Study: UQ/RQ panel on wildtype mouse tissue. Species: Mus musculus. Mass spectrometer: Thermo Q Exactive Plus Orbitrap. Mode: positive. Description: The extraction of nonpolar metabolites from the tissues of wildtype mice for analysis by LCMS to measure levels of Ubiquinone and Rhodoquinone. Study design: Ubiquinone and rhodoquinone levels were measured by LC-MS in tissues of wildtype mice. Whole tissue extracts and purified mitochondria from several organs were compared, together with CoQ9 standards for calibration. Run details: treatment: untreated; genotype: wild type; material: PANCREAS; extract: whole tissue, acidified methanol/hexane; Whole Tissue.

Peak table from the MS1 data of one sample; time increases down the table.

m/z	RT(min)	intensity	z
814.547	2.77	2.9e4	-
815.693	2.78	2.7e4	-
661.529	2.78	2.1e4	-
902.570	2.79	1.4e4	-
875.496	2.80	1.6e4	-
902.596	2.81	1.6e4	-
802.632	2.81	1.4e4	-
802.641	2.81	1.9e4	-
881.513	2.81	1.8e4	-
732.579	2.82	1.7e4	-
815.677	2.83	2.9e4	-
850.569	2.83	1.4e4	-
872.565	2.83	1.9e4	-
776.563	2.85	1.6e4	-
880.498	2.85	2.0e4	-
820.586	2.85	1.4e4	-
815.686	2.86	3.1e4	-
902.590	2.86	1.7e4	-
776.549	2.87	2.0e4	-
843.684	2.87	1.6e4	-
796.574	2.87	1.5e4	-
785.608	2.88	2.9e4	-
780.590	2.88	1.9e4	-
802.645	2.88	1.9e4	-
776.558	2.89	1.9e4	-
843.673	2.89	1.6e4	-
732.567	2.89	1.5e4	-
744.585	2.89	1.7e4	-
756.563	2.90	2.8e4	1
756.561	2.90	2.9e4	1
732.580	2.91	1.6e4	-
902.595	2.91	1.6e4	-
880.509	2.91	1.7e4	-
802.639	2.92	2.1e4	-
850.566	2.92	1.4e4	-
906.615	2.93	3.3e4	-
881.512	2.93	1.8e4	-
872.560	2.93	1.6e4	-
752.541	2.93	1.6e4	-
862.535	2.95	2.3e4	-
